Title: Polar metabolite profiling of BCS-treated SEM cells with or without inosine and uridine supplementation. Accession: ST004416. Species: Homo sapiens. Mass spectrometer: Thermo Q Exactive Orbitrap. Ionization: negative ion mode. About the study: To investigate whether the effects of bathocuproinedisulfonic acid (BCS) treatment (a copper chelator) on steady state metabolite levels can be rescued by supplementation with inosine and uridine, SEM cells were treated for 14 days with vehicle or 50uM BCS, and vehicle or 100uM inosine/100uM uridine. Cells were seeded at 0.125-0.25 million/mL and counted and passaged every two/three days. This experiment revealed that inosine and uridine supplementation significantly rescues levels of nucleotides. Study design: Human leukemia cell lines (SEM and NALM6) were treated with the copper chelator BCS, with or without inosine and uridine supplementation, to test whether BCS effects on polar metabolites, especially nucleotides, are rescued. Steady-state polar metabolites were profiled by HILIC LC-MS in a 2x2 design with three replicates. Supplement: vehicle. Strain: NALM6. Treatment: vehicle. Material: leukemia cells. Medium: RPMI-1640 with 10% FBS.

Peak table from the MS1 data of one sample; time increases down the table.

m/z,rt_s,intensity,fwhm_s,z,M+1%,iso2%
207.015,720,1.2e6,5,-,-,-
138.987,720,8.9e5,22,-,-,-
460.900,720,8.3e5,35,1,12,-
379.033,720,4.6e5,5,-,-,-
504.877,720,3.0e5,8,-,-,-
502.877,720,2.7e5,11,-,-,-
110.001,720,2.5e5,20,-,-,-
155.019,720,1.7e5,19,-,-,-
153.020,720,1.2e5,18,-,-,-
383.046,721,4.1e5,18,-,-,-
303.036,721,2.4e5,19,-,-,-
462.060,721,1.9e5,14,-,-,-
184.980,721,1.8e5,6,-,-,-
216.910,721,1.5e5,27,-,-,-
258.985,721,1.3e5,9,-,-,-
129.040,721,1.1e5,13,-,-,-
197.916,722,7.7e5,6,-,-,-
154.050,722,2.0e5,6,-,-,-
251.041,722,2.0e5,13,-,-,-
257.031,722,1.7e5,20,-,-,-
170.996,722,1.5e5,19,-,-,-
201.041,722,1.2e5,18,-,-,-
482.978,722,1.0e5,7,-,-,-
194.929,722,1.0e5,8,-,-,-
233.030,724,2.1e5,12,-,-,-
287.041,724,1.9e5,17,-,-,-
199.171,724,1.1e5,9,-,-,-
177.041,724,1.1e5,17,-,-,-
339.992,724,9.2e4,12,-,-,-
135.021,724,7.2e4,26,-,-,-
154.005,725,4.0e5,8,-,-,-
451.073,725,2.9e5,49,-,-,-
307.031,725,1.8e5,15,-,-,-
396.970,725,1.7e5,24,-,-,-
81.046,725,9.5e4,138,-,-,-
379.006,725,9.3e4,9,-,-,-
449.057,726,2.7e5,24,-,-,-
198.065,726,2.7e5,6,-,-,-
238.979,726,9.3e4,42,-,-,-
128.000,726,8.7e4,20,-,-,-
94.030,726,6.1e4,13,-,-,-
384.050,727,1.1e5,5,-,-,-
279.036,727,9.8e4,12,-,-,-
426.022,727,7.9e4,57,-,-,-
168.031,727,7.8e4,11,-,-,-
210.041,727,5.4e4,6,-,-,-
189.041,728,1.5e5,15,-,-,-
168.992,728,7.2e4,8,-,-,-
144.032,728,7.2e4,26,-,-,-
297.083,728,6.7e4,18,-,-,-
261.025,730,5.1e5,24,-,-,-
341.073,730,3.1e5,17,1,18,-
539.069,731,3.0e5,15,-,-,-
88.040,731,1.2e5,26,-,-,-
433.062,731,9.0e4,7,-,-,-
235.046,731,8.7e4,29,-,-,-
541.085,732,8.7e4,44,-,-,-
175.034,732,8.0e4,17,-,-,-
193.036,732,6.3e4,12,-,-,-
138.966,732,4.3e4,8,-,-,-
134.995,733,1.3e5,24,-,-,-
474.897,733,8.5e4,18,-,-,-
161.047,733,6.7e4,101,-,-,-
97.029,733,6.5e4,23,-,-,-
166.045,733,6.2e4,55,-,-,-
134.026,733,4.7e4,24,-,-,-
426.057,734,7.7e5,38,-,-,-
426.937,734,5.2e5,52,-,-,-
385.062,734,1.7e5,20,-,-,-
124.018,734,7.8e4,42,-,-,-
276.984,734,7.3e4,11,-,-,-
540.072,734,5.8e4,9,-,-,-
182.994,734,5.3e4,5,-,-,-
116.000,734,4.5e4,14,-,-,-
388.944,734,4.5e4,6,-,-,-
130.016,734,4.3e4,18,-,-,-
87.009,735,8.1e5,17,-,-,-
158.995,735,1.8e5,12,-,-,-
467.049,735,1.7e5,30,-,-,-
315.995,735,1.6e5,23,-,-,-
98.956,735,7.9e4,49,-,-,-
428.933,735,7.0e4,51,-,-,-
187.098,735,5.7e4,17,-,-,-
171.068,735,5.4e4,18,-,-,-
216.015,737,1.4e6,26,1,8,-
92.027,737,6.2e4,73,-,-,-
365.009,737,6.0e4,45,-,-,-
236.932,737,3.9e4,11,-,-,-
80.965,738,8.8e5,5,-,-,-
197.980,738,2.5e5,6,-,-,-
512.955,738,2.5e5,28,-,-,-
323.062,738,1.6e5,13,-,-,-
516.965,738,1.5e5,26,-,-,-
293.015,738,1.4e5,31,-,-,-
427.940,738,8.8e4,39,-,-,-
265.056,738,6.0e4,15,-,-,-
185.083,738,5.1e4,14,-,-,-
480.070,738,4.9e4,29,-,-,-
119.036,738,4.7e4,14,-,-,-
466.052,738,4.3e4,19,-,-,-
172.026,739,4.7e5,27,-,-,-
295.885,739,2.2e5,50,-,-,-
339.046,739,2.0e5,17,-,-,-
297.883,739,1.7e5,49,-,-,-
116.989,739,7.8e4,15,-,-,-
146.995,739,6.2e4,18,-,-,-
309.010,739,5.0e4,10,-,-,-
130.089,739,4.9e4,30,-,-,-
116.008,739,4.7e4,18,-,-,-
100.004,739,3.8e4,7,-,-,-
244.987,739,3.7e4,7,-,-,-
221.031,739,3.4e4,6,-,-,-
381.031,740,1.1e5,15,-,-,-
150.021,740,6.9e4,63,-,-,-
299.880,740,4.2e4,11,-,-,-
116.951,740,4.1e4,14,-,-,-
379.052,740,4.0e4,23,-,-,-
138.021,741,9.4e5,45,-,-,-
579.028,741,2.0e5,12,-,-,-
538.086,741,7.1e4,20,-,-,-
482.979,741,6.3e4,15,-,-,-
407.083,741,5.7e4,11,-,-,-
172.971,741,4.1e4,8,-,-,-
80.965,743,9.9e5,10,-,-,-
277.056,743,1.7e5,50,-,-,-
431.047,743,1.2e5,33,-,-,-
175.018,743,7.6e4,23,-,-,-
180.031,743,5.1e4,24,-,-,-
124.005,743,4.6e4,7,-,-,-
213.999,743,3.6e4,10,-,-,-
452.076,744,6.2e4,26,-,-,-
236.106,744,4.8e4,12,-,-,-
219.042,744,4.6e4,10,-,-,-
515.088,745,1.9e5,29,-,-,-
78.959,745,1.2e5,17,-,-,-
353.036,745,1.1e5,21,-,-,-
387.057,745,9.4e4,21,-,-,-
463.986,745,6.4e4,29,-,-,-
268.046,745,6.2e4,30,-,-,-
215.020,745,4.6e4,25,-,-,-
543.951,746,1.2e6,24,1,29,17
271.473,746,5.1e5,19,2,26,-
321.046,746,2.9e5,18,-,-,-
361.041,747,1.0e6,17,-,-,-
479.068,747,1.6e5,51,-,-,-
477.069,747,1.6e5,19,-,-,-
531.027,747,7.7e4,18,-,-,-
424.054,747,6.5e4,46,-,-,-
171.031,747,5.6e4,77,-,-,-
288.975,747,5.5e4,19,-,-,-
532.967,747,4.8e4,8,-,-,-
476.073,747,4.6e4,7,-,-,-
410.047,749,4.1e5,27,-,-,-
199.009,749,3.5e5,65,-,-,-
442.017,749,1.8e5,27,-,-,-
356.026,749,9.7e4,21,-,-,-
371.026,749,6.3e4,32,-,-,-
469.083,749,4.5e4,15,-,-,-
215.986,749,3.8e4,7,-,-,-
261.062,749,3.6e4,10,-,-,-
349.041,750,1.2e6,19,1,14,-
345.058,750,2.7e5,14,-,-,-
272.471,750,1.0e5,19,-,-,-
504.984,750,8.9e4,33,-,-,-
184.962,750,4.9e4,33,-,-,-
288.950,750,4.3e4,12,-,-,-
391.033,751,8.6e5,52,-,-,-
309.046,751,9.6e4,27,-,-,-
495.080,751,9.2e4,23,-,-,-
493.064,751,8.6e4,57,-,-,-
341.015,751,8.5e4,17,-,-,-
585.076,751,8.0e4,25,-,-,-
290.024,751,7.3e4,14,-,-,-
213.079,751,4.7e4,15,-,-,-
300.036,751,4.2e4,12,-,-,-
184.026,751,4.0e4,13,-,-,-
159.031,752,3.4e5,19,-,-,-
405.067,752,7.8e4,61,-,-,-
277.020,752,5.5e4,14,-,-,-
201.005,752,3.8e4,12,-,-,-
231.015,753,3.1e5,19,-,-,-
449.038,753,9.6e4,31,-,-,-
411.048,753,9.2e4,25,-,-,-
187.997,753,8.5e4,13,-,-,-
123.903,753,5.0e4,31,-,-,-
343.031,753,3.9e4,8,-,-,-
289.020,754,5.8e5,19,-,-,-
392.036,754,1.3e5,48,-,-,-
417.048,754,4.5e4,13,-,-,-
116.961,754,4.5e4,11,-,-,-
166.052,754,3.8e4,6,-,-,-
99.009,756,7.2e5,5,-,-,-
503.981,756,2.7e5,31,-,-,-
258.025,756,1.0e5,21,-,-,-
217.036,756,1.0e5,83,-,-,-
278.999,756,6.8e4,134,-,-,-
118.006,756,6.4e4,70,-,-,-
146.026,756,4.7e4,19,-,-,-
272.992,756,4.1e4,13,-,-,-
351.046,756,3.6e4,8,-,-,-
80.965,757,8.6e5,12,-,-,-
453.066,757,1.1e5,14,-,-,-
249.025,757,7.5e4,25,-,-,-
557.081,757,7.1e4,27,-,-,-
293.997,757,6.3e4,29,-,-,-
313.997,757,6.3e4,7,-,-,-
143.036,757,4.9e4,11,-,-,-
130.016,757,4.3e4,31,-,-,-
187.026,758,1.8e5,19,-,-,-
139.005,758,1.3e5,27,-,-,-
208.977,758,1.3e5,14,-,-,-
397.043,758,1.0e5,46,-,-,-
226.030,758,7.9e4,8,-,-,-
304.039,758,6.7e4,20,-,-,-
340.204,758,6.1e4,27,-,-,-
398.017,758,5.8e4,35,-,-,-
200.009,758,5.5e4,38,-,-,-
169.015,759,4.1e5,20,-,-,-
185.010,759,1.9e5,21,-,-,-
422.996,759,1.1e5,77,-,-,-
565.935,759,9.9e4,32,-,-,-
286.971,759,6.3e4,18,-,-,-
533.078,759,5.6e4,12,-,-,-
439.073,759,5.5e4,11,-,-,-
94.030,759,5.3e4,29,-,-,-
461.057,759,5.1e4,5,-,-,-
371.975,759,4.8e4,35,-,-,-
208.987,759,3.5e4,8,-,-,-
245.030,760,4.1e5,19,1,12,-
396.970,760,1.5e5,12,-,-,-
167.000,760,1.4e5,21,-,-,-
138.969,760,1.1e5,24,-,-,-
144.003,760,6.1e4,20,-,-,-
243.015,760,6.0e4,42,-,-,-
229.987,760,5.2e4,85,-,-,-
450.999,760,4.3e4,13,-,-,-
378.037,762,2.1e5,14,-,-,-
205.000,762,1.6e5,29,-,-,-
369.008,762,1.2e5,14,-,-,-
466.974,762,8.1e4,16,-,-,-
229.036,762,7.9e4,27,-,-,-
263.041,762,5.6e4,33,-,-,-
490.874,762,5.1e4,14,-,-,-
297.047,762,4.5e4,8,-,-,-
393.049,762,3.9e4,19,-,-,-
86.758,762,3.6e4,10,-,-,-
119.036,762,3.6e4,27,-,-,-
379.033,763,7.2e5,16,1,13,-
303.036,763,4.5e5,18,-,-,-
219.015,763,2.7e5,17,-,-,-
285.025,763,2.3e5,19,-,-,-
231.051,763,1.8e5,19,-,-,-
185.970,763,1.6e5,54,-,-,-
73.029,763,1.6e5,20,-,-,-
567.065,763,7.3e4,52,-,-,-
181.015,763,7.3e4,57,-,-,-
241.036,763,7.1e4,29,-,-,-
198.017,763,6.2e4,16,-,-,-
244.994,763,5.7e4,27,-,-,-
188.940,763,4.6e4,12,-,-,-
156.003,763,4.1e4,35,-,-,-
229.959,764,1.1e6,39,1,8,10
124.989,764,5.1e5,14,-,-,-
140.984,764,2.1e5,17,-,-,-
301.020,764,1.4e5,21,-,-,-
335.026,764,1.0e5,26,-,-,-
72.993,764,9.4e4,23,-,-,-
202.984,764,8.4e4,43,-,-,-
175.033,764,7.1e4,119,-,-,-
199.026,764,7.1e4,24,-,-,-
336.327,764,6.6e4,49,-,-,-
327.857,764,6.0e4,18,-,-,-
124.005,764,5.9e4,91,-,-,-
406.031,764,5.2e4,30,-,-,-
265.057,764,4.9e4,25,-,-,-
145.019,764,3.4e4,7,-,-,-
154.019,764,3.3e4,13,-,-,-
143.000,765,1.1e6,26,-,-,-
347.043,765,1.2e5,18,-,-,-
584.092,765,5.9e4,44,-,-,-
346.042,765,5.5e4,23,-,-,-
361.023,765,5.2e4,33,-,-,-
113.037,765,4.6e4,26,-,-,-
365.975,765,3.9e4,43,-,-,-
157.015,766,3.1e5,25,-,-,-
235.010,766,8.4e4,11,-,-,-
210.987,766,6.8e4,18,-,-,-
175.018,766,6.7e4,24,-,-,-
336.058,766,4.0e4,11,-,-,-
132.032,766,3.9e4,29,-,-,-
138.003,766,3.6e4,13,-,-,-
87.009,768,5.7e5,17,-,-,-
265.020,768,8.0e4,64,-,-,-
154.063,768,7.3e4,129,-,-,-
458.905,768,5.1e4,17,-,-,-
213.005,768,4.4e4,10,-,-,-
214.000,768,4.1e4,10,-,-,-
372.026,768,4.1e4,17,-,-,-
143.036,768,4.0e4,8,-,-,-
143.977,769,1.1e6,17,1,5,6
80.965,769,8.6e5,6,-,-,-
407.027,769,1.9e5,25,-,-,-
591.084,769,1.1e5,26,-,-,-
255.015,769,7.2e4,36,-,-,-
332.063,769,6.1e4,21,-,-,-
351.021,769,5.4e4,10,-,-,-
277.020,769,4.8e4,39,-,-,-
116.961,769,4.8e4,7,-,-,-
307.031,770,4.7e5,18,1,11,-
113.979,770,1.7e5,19,-,-,-
394.938,770,7.2e4,18,-,-,-
235.046,770,3.5e4,10,-,-,-
365.036,771,2.6e5,19,-,-,-
388.017,771,7.0e4,13,-,-,-
288.950,771,4.9e4,18,-,-,-
279.036,771,4.5e4,16,-,-,-
329.855,771,4.5e4,8,-,-,-
311.880,771,4.3e4,11,-,-,-
437.057,771,3.7e4,10,-,-,-
185.156,771,3.5e4,11,-,-,-
127.009,771,3.4e4,10,-,-,-
373.022,772,1.6e5,25,-,-,-
175.018,772,6.1e4,46,-,-,-
136.966,772,5.9e4,20,-,-,-
221.155,772,4.9e4,11,-,-,-
127.041,772,4.2e4,30,-,-,-
365.994,772,3.8e4,16,-,-,-
406.044,772,3.5e4,6,-,-,-
584.977,774,8.8e4,30,-,-,-
246.953,774,4.4e4,16,-,-,-
448.932,774,4.1e4,10,-,-,-
145.016,775,1.6e6,38,1,6,-
161.010,775,5.4e5,42,1,7,-
367.052,775,5.3e5,66,-,-,-
71.014,775,2.2e5,84,-,-,-
72.993,775,1.7e5,25,-,-,-
389.017,775,1.3e5,25,-,-,-
369.959,775,6.2e4,13,-,-,-
291.981,775,5.5e4,14,-,-,-
187.099,775,5.5e4,38,-,-,-
188.940,775,4.8e4,6,-,-,-
292.978,776,2.2e5,17,-,-,-
142.016,776,7.1e4,93,-,-,-
158.936,776,6.9e4,36,-,-,-
186.989,776,5.7e4,24,-,-,-
180.977,776,5.0e4,7,-,-,-
125.997,776,4.9e4,5,-,-,-
180.031,776,4.2e4,6,-,-,-
370.955,777,2.1e5,17,-,-,-
162.961,777,6.0e4,14,-,-,-
359.025,777,4.5e4,10,-,-,-
100.012,777,3.8e4,15,-,-,-
520.062,778,8.8e4,20,-,-,-
146.995,778,4.7e4,18,-,-,-
219.042,778,4.0e4,7,-,-,-
87.009,780,5.2e5,7,-,-,-
116.008,780,6.1e4,15,-,-,-
160.026,780,4.1e4,12,-,-,-
393.067,780,3.6e4,6,-,-,-
80.965,781,9.1e5,10,-,-,-
99.009,781,7.6e5,155,-,-,-
319.031,781,4.8e5,28,-,-,-
368.055,781,7.7e4,68,-,-,-
217.977,781,4.4e4,13,-,-,-
108.005,781,4.3e4,7,-,-,-
213.079,781,4.0e4,13,-,-,-
89.024,782,8.3e5,51,-,-,-
138.021,782,8.0e5,89,-,-,-
521.059,782,3.6e5,37,-,-,-
427.958,782,5.4e4,8,-,-,-
429.059,782,5.3e4,17,-,-,-
171.068,782,5.1e4,167,-,-,-
258.008,782,4.5e4,74,-,-,-
244.987,782,4.2e4,54,-,-,-
461.993,783,8.6e4,20,-,-,-
210.993,783,8.3e4,18,-,-,-
441.015,783,7.8e4,15,-,-,-
491.048,783,5.4e4,14,-,-,-
511.074,783,4.9e4,8,-,-,-
130.089,783,4.8e4,15,-,-,-
118.024,783,4.0e4,18,-,-,-
215.014,783,3.7e4,29,-,-,-
320.078,784,1.5e5,12,-,-,-
86.025,784,1.3e5,5,-,-,-
137.534,784,1.2e5,8,-,-,-
394.986,784,1.0e5,11,-,-,-
343.031,784,6.8e4,27,-,-,-
595.992,784,6.4e4,14,-,-,-
783.067,784,5.7e4,11,-,-,-
504.080,784,4.4e4,6,-,-,-
345.058,785,8.0e5,17,1,17,-
424.036,785,3.3e5,13,-,-,-
425.038,785,1.8e5,19,-,-,-
196.062,785,1.4e5,13,-,-,-
790.941,785,8.2e4,12,-,-,-
557.081,785,7.8e4,24,-,-,-
520.076,785,7.6e4,11,-,-,-
243.051,785,7.1e4,11,-,-,-
467.068,785,6.4e4,36,-,-,-
403.052,785,5.6e4,42,-,-,-
